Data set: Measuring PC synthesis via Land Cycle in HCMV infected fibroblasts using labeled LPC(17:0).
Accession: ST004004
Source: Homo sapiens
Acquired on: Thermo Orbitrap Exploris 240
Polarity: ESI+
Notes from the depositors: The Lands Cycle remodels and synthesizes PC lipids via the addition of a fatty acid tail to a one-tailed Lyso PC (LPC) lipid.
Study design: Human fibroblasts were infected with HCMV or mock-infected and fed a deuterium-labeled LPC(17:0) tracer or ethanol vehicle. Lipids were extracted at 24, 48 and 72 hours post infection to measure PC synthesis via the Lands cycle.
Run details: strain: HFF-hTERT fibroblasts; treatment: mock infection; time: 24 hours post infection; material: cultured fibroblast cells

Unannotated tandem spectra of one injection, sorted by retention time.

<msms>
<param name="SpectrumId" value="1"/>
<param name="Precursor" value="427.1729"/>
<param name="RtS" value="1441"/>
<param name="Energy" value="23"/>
<mz>109.102 127.957 191.829 205.777 220.809 224.772 427.173</mz>
<i>0.16 0.17 0.19 0.19 0.17 0.17 1.00</i>
</msms>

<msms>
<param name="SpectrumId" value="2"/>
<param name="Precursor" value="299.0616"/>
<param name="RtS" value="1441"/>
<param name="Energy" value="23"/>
<mz>79.872 152.918 164.117 202.089 225.128 257.988</mz>
<i>0.46 0.58 0.61 1.00 0.56 0.55</i>
</msms>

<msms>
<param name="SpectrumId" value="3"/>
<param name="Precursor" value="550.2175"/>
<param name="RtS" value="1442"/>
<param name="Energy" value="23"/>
<mz>68.967 75.880 80.072 152.065</mz>
<i>1.00 0.88 0.97 0.87</i>
</msms>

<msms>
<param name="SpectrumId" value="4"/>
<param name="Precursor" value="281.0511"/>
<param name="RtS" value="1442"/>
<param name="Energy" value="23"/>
<mz>54.928 158.081 228.962 281.052</mz>
<i>0.32 0.33 0.45 1.00</i>
</msms>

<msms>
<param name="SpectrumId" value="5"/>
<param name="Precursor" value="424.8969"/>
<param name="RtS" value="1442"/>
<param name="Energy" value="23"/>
<mz>78.101 112.116 202.066 236.882</mz>
<i>0.44 0.41 1.00 0.43</i>
</msms>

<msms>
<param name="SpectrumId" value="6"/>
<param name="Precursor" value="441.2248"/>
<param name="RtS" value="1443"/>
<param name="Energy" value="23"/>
<mz>90.091 119.029 125.935 202.089 304.346 405.708 441.224</mz>
<i>0.03 0.04 0.04 0.08 0.04 0.04 1.00</i>
</msms>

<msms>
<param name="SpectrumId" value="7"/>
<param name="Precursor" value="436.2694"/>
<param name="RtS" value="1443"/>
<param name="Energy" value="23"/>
<mz>61.924 228.961 228.973 228.987 303.762 432.043</mz>
<i>0.74 1.00 0.94 0.75 0.83 0.78</i>
</msms>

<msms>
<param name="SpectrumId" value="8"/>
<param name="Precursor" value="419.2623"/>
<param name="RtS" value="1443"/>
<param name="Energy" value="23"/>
<mz>54.937 88.978 103.106 126.039 137.109 145.926</mz>
<i>0.90 0.93 0.82 0.93 1.00 0.93</i>
</msms>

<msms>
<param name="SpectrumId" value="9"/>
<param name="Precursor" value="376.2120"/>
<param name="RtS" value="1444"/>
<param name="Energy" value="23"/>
<mz>60.004 92.880 136.025 192.081 339.335 361.909</mz>
<i>0.83 0.97 1.00 0.83 0.86 0.98</i>
</msms>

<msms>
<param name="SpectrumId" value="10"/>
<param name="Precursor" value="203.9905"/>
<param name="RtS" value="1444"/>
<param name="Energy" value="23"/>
<mz>78.975 88.978 190.220 202.089 203.990</mz>
<i>0.16 0.23 0.15 0.33 1.00</i>
</msms>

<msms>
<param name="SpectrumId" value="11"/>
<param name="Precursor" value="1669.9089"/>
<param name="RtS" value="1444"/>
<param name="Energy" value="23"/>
<mz>202.089 267.272 331.242 513.411 552.129 742.093 769.944 1306.092 1315.559 1357.393 1508.952</mz>
<i>1.00 0.62 0.67 0.64 0.58 0.53 0.60 0.63 0.63 0.67 0.72</i>
</msms>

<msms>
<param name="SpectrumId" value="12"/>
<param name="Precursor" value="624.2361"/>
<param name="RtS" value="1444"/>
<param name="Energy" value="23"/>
<mz>74.988 98.969 161.033 221.054 328.219 368.052 473.804</mz>
<i>0.81 0.81 0.78 0.76 1.00 0.90 0.85</i>
</msms>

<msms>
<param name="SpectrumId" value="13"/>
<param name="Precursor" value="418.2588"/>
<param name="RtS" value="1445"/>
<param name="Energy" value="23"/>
<mz>202.089 228.969 240.041 245.131 286.022 310.286 358.217</mz>
<i>0.83 1.00 0.48 0.43 0.44 0.41 0.46</i>
</msms>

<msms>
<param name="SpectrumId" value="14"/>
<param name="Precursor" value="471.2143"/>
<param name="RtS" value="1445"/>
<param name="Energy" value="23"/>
<mz>82.892 154.007 431.359 433.799 471.214</mz>
<i>0.16 0.17 0.18 0.19 1.00</i>
</msms>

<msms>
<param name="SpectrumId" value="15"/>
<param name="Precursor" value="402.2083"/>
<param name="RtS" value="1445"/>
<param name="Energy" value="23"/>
<mz>53.969 91.067 99.002 153.977 273.738 288.333 330.712</mz>
<i>0.95 0.87 0.93 1.00 0.92 0.89 0.90</i>
</msms>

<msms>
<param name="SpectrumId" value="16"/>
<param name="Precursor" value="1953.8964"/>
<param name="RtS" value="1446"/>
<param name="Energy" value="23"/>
<mz>202.089 214.253 265.849 274.917 316.330 326.183 441.534 598.906 648.116 1229.091</mz>
<i>1.00 0.52 0.48 0.52 0.58 0.57 0.52 0.53 0.52 0.59</i>
</msms>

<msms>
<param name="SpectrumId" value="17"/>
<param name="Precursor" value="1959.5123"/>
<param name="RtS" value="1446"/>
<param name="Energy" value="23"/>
<mz>162.602 175.643 175.989 202.089 205.555 223.398 278.577 298.297 622.874 871.652 895.731 1053.562 1291.211 1341.232</mz>
<i>0.58 0.70 0.48 1.00 0.50 0.60 0.54 0.61 0.50 0.52 0.52 0.67 0.68 0.65</i>
</msms>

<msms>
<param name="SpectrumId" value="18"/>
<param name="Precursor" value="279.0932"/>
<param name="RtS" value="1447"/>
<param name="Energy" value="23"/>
<mz>53.021 147.876 176.997 212.009 279.093</mz>
<i>0.04 0.04 0.04 0.04 1.00</i>
</msms>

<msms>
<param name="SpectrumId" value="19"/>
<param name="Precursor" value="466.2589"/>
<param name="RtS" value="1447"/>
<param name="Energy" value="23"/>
<mz>104.043 109.979 157.157 228.968</mz>
<i>0.32 0.29 0.32 1.00</i>
</msms>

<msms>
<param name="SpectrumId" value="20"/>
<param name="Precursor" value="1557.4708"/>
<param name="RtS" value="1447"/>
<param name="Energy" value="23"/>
<mz>161.150 258.442 374.815 497.117 642.788 775.063 1051.298 1354.312</mz>
<i>0.84 0.78 0.86 0.80 0.84 1.00 0.84 0.79</i>
</msms>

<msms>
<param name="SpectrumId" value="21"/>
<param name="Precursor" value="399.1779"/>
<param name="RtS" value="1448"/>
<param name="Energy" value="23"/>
<mz>65.983 104.124 141.044 157.173 168.859 202.066 213.781 269.032 304.044 304.281 333.988 399.178</mz>
<i>0.02 0.02 0.02 0.02 0.02 0.04 0.02 0.02 0.02 0.02 0.02 1.00</i>
</msms>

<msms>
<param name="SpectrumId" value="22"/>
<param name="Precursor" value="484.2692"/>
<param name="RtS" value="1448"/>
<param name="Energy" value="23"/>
<mz>113.994 228.970 257.815</mz>
<i>0.76 1.00 0.76</i>
</msms>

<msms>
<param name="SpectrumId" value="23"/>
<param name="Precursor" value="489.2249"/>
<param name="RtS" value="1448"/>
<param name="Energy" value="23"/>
<mz>56.015 199.925 291.255 400.122 444.382 489.225</mz>
<i>0.05 0.06 0.05 0.05 0.05 1.00</i>
</msms>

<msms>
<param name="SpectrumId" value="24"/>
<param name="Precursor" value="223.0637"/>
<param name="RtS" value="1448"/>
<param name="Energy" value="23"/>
<mz>59.054 130.071 207.034 223.064</mz>
<i>0.27 0.29 0.30 1.00</i>
</msms>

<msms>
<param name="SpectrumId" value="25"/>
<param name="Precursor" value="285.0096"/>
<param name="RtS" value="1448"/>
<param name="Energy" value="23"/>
<mz>62.956 126.078 150.113 243.903</mz>
<i>0.94 0.90 0.99 1.00</i>
</msms>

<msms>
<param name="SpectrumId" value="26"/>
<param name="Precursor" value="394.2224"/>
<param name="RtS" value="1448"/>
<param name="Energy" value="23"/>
<mz>52.039 60.055 122.845 126.155 202.976 340.853 349.739</mz>
<i>0.79 0.85 0.92 0.93 1.00 0.87 1.00</i>
</msms>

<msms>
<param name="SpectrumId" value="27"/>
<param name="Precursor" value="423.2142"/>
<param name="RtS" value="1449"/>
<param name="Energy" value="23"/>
<mz>64.037 81.961 87.097 338.746 423.214</mz>
<i>0.05 0.05 0.06 0.07 1.00</i>
</msms>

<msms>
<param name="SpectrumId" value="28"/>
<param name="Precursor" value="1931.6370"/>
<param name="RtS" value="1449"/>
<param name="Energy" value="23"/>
<mz>202.078 242.057 336.228 336.497 681.689</mz>
<i>1.00 0.19 0.15 0.19 0.19</i>
</msms>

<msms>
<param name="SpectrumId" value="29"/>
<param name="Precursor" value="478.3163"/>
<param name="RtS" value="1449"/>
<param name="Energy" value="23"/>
<mz>183.905 189.961 202.078 219.925 323.118 325.305 415.762</mz>
<i>0.16 0.16 1.00 0.15 0.17 0.16 0.16</i>
</msms>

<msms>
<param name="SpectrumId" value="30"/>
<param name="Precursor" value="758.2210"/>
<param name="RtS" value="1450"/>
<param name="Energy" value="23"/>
<mz>88.978 137.156 149.045 163.136 167.056 202.077 221.085 225.043 239.095 267.938 281.051 295.103 299.062 299.082 341.018 355.070 359.029 369.123 415.037 429.089 503.108 758.224</mz>
<i>0.06 0.05 0.09 0.05 0.11 0.31 0.15 0.11 0.20 0.06 0.38 0.08 1.00 0.07 0.09 0.47 0.28 0.05 0.42 0.55 0.50 0.06</i>
</msms>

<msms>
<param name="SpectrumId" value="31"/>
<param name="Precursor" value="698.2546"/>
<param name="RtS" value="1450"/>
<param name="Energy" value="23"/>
<mz>78.921 202.078 221.084 228.968 239.095 295.104 336.406 384.873 627.133 691.419</mz>
<i>0.24 1.00 0.31 0.95 0.23 0.37 0.22 0.26 0.23 0.22</i>
</msms>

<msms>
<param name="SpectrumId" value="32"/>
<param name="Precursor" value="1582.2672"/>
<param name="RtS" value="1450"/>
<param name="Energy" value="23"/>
<mz>202.078 210.829 280.064 418.665 564.830</mz>
<i>1.00 0.19 0.25 0.21 0.19</i>
</msms>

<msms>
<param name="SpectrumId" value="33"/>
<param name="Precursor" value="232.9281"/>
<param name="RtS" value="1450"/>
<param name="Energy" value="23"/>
<mz>52.949 55.046 66.904 79.062 123.904 149.977 202.078</mz>
<i>0.20 0.16 0.17 0.16 0.16 0.19 1.00</i>
</msms>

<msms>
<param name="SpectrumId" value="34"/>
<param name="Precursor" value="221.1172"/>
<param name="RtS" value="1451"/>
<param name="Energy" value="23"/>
<mz>54.010 90.977 111.911 180.076 202.078 221.117</mz>
<i>0.04 0.21 0.04 0.05 0.22 1.00</i>
</msms>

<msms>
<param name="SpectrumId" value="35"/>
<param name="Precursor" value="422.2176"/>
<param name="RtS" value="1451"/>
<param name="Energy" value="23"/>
<mz>66.002 100.100 192.916 202.078 264.267 342.692 377.200</mz>
<i>0.19 0.19 0.18 1.00 0.18 0.21 0.19</i>
</msms>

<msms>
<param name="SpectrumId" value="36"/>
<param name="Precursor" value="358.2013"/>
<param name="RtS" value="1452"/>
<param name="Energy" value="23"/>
<mz>50.928 63.004 65.045 93.048 121.093 173.040 192.050 209.827 324.812 324.836 331.938 332.371</mz>
<i>0.84 0.83 0.92 0.87 0.79 1.00 0.98 0.79 0.95 0.82 0.91 0.79</i>
</msms>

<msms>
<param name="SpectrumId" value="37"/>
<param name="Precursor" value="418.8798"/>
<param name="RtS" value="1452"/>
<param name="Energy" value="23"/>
<mz>58.082 202.066 202.089 228.969</mz>
<i>0.57 0.96 0.91 1.00</i>
</msms>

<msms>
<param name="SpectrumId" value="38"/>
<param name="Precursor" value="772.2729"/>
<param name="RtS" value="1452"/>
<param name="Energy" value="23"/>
<mz>101.051 119.149 130.913 202.089 253.747 724.745 727.870</mz>
<i>0.52 0.59 0.52 1.00 0.59 0.52 0.52</i>
</msms>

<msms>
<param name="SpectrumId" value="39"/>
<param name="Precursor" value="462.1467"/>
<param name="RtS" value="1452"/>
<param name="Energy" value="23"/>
<mz>63.025 88.978 155.815 279.183 366.147</mz>
<i>0.64 1.00 0.63 0.65 0.65</i>
</msms>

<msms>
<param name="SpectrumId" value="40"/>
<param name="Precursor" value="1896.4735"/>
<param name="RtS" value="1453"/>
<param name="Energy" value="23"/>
<mz>174.949 195.586 202.089 212.146 308.305 653.440 729.922 910.842 1293.341</mz>
<i>0.54 0.61 1.00 0.54 0.59 0.52 0.61 0.56 0.64</i>
</msms>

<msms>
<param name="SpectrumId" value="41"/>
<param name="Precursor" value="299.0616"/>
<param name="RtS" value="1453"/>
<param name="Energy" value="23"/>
<mz>70.093 74.025 97.893 299.063</mz>
<i>0.60 0.66 0.63 1.00</i>
</msms>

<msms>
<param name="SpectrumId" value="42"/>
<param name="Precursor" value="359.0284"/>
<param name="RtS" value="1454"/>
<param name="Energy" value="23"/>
<mz>54.973 55.045 62.020 85.955 230.292</mz>
<i>1.00 0.93 0.80 0.92 0.84</i>
</msms>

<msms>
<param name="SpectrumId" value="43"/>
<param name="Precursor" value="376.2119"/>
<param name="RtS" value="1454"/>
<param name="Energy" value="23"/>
<mz>51.064 90.118 103.127 137.837 147.809 202.089 363.785</mz>
<i>0.50 0.51 0.53 0.53 0.47 1.00 0.48</i>
</msms>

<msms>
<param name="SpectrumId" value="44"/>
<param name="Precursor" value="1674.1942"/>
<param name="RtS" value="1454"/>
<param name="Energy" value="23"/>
<mz>228.967 238.327 267.419 269.916 302.575 333.378 519.243 809.827 1371.389</mz>
<i>1.00 0.27 0.27 0.28 0.25 0.25 0.30 0.29 0.33</i>
</msms>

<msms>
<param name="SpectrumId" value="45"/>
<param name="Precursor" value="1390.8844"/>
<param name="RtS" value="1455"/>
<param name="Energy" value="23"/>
<mz>202.066 202.089 218.266 332.801 410.439 454.653 1293.010</mz>
<i>1.00 0.86 0.45 0.47 0.45 0.44 0.57</i>
</msms>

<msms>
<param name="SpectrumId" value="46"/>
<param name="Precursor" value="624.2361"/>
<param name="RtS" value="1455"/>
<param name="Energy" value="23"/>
<mz>125.975 139.014 202.089 218.243 276.842 366.180 444.159 488.196</mz>
<i>0.44 0.45 1.00 0.53 0.57 0.49 0.50 0.46</i>
</msms>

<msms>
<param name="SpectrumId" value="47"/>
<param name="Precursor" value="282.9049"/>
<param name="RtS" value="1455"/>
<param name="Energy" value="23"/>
<mz>55.062 84.910 195.771 237.892 255.088</mz>
<i>0.91 0.76 1.00 0.87 0.90</i>
</msms>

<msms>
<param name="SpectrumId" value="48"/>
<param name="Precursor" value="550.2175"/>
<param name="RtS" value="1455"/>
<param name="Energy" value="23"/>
<mz>58.898 181.052 240.795 246.014 290.840 390.331 443.899</mz>
<i>0.77 0.88 0.90 0.86 0.95 1.00 0.82</i>
</msms>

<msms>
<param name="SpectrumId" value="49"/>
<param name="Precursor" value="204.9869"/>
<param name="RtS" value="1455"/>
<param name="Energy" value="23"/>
<mz>50.059 88.978 95.126 174.224 204.987</mz>
<i>0.11 0.24 0.10 0.11 1.00</i>
</msms>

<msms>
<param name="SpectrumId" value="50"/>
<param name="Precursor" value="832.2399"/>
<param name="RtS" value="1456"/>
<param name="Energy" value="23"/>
<mz>221.085 228.966 239.095 281.052 299.062 355.070 369.317 415.038 429.089 464.748 503.107</mz>
<i>0.16 0.11 0.14 0.10 0.25 1.00 0.08 0.10 0.20 0.09 0.13</i>
</msms>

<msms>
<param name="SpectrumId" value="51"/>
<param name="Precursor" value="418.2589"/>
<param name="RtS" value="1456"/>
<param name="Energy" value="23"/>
<mz>57.956 63.053 76.935 119.891 171.996 180.132 200.922 214.986 228.969 244.097 262.939 394.217</mz>
<i>0.71 0.55 0.53 0.65 0.67 0.58 0.56 0.65 1.00 0.60 0.67 0.79</i>
</msms>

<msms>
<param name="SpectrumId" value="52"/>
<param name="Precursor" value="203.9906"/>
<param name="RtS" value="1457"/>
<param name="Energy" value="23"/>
<mz>111.891 155.809 203.991</mz>
<i>0.23 0.22 1.00</i>
</msms>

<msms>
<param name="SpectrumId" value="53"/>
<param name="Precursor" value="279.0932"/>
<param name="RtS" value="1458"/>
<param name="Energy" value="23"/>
<mz>54.223 75.925 104.590 105.700 110.447 110.594 228.965 279.093</mz>
<i>0.04 0.04 0.04 0.04 0.04 0.03 0.19 1.00</i>
</msms>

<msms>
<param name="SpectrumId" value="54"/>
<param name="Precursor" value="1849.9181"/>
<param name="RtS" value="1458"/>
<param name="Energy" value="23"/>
<mz>200.202 202.089 205.596 242.584 249.855 268.534 582.894 841.120 1167.133</mz>
<i>0.46 1.00 0.51 0.58 0.48 0.53 0.54 0.58 0.56</i>
</msms>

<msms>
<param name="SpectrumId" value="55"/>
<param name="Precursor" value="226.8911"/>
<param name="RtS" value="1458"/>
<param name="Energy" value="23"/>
<mz>61.160 111.457 158.777 194.671 226.891</mz>
<i>0.73 0.71 0.76 0.80 1.00</i>
</msms>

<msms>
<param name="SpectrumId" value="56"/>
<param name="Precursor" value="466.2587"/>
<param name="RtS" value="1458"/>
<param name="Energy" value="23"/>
<mz>82.994 110.007 264.731 294.798 331.365 351.055</mz>
<i>0.94 0.80 0.87 1.00 0.83 0.91</i>
</msms>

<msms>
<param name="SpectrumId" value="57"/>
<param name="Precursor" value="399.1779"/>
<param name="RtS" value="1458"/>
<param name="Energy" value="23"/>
<mz>52.333 53.276 60.145 96.240 110.896 144.262 399.177</mz>
<i>0.02 0.02 0.02 0.02 0.02 0.02 1.00</i>
</msms>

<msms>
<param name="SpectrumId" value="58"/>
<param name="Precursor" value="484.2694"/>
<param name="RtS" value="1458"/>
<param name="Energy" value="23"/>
<mz>72.076 85.951 112.024 133.051 157.995 269.718 339.115 484.276</mz>
<i>0.34 0.36 0.30 0.33 0.31 0.37 0.32 1.00</i>
</msms>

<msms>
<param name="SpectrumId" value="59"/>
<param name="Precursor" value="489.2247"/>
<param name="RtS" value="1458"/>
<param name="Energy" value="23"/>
<mz>101.924 104.962 123.146 176.899 205.841 216.085 228.963 418.995 420.782 489.225</mz>
<i>0.04 0.05 0.05 0.05 0.05 0.04 0.07 0.06 0.05 1.00</i>
</msms>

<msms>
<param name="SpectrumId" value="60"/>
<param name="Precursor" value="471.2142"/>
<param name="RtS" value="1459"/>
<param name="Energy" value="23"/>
<mz>68.014 96.975 125.889 125.898 155.128 185.867 322.652 471.215</mz>
<i>0.18 0.19 0.19 0.15 0.16 0.16 0.19 1.00</i>
</msms>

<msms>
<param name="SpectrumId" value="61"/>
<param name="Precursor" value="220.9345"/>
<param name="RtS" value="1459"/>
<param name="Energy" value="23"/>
<mz>60.888 90.977 92.030 202.090</mz>
<i>0.18 1.00 0.22 0.36</i>
</msms>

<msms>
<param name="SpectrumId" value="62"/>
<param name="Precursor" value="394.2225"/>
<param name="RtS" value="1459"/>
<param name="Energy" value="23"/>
<mz>62.909 76.075 81.037 121.946 153.142 162.004 181.802 228.967 332.793</mz>
<i>0.68 0.74 0.69 0.69 0.68 0.69 0.78 1.00 0.65</i>
</msms>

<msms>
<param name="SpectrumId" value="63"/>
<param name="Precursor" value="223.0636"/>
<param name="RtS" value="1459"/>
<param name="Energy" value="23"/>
<mz>84.976 171.129 207.032 223.063</mz>
<i>0.21 0.17 0.22 1.00</i>
</msms>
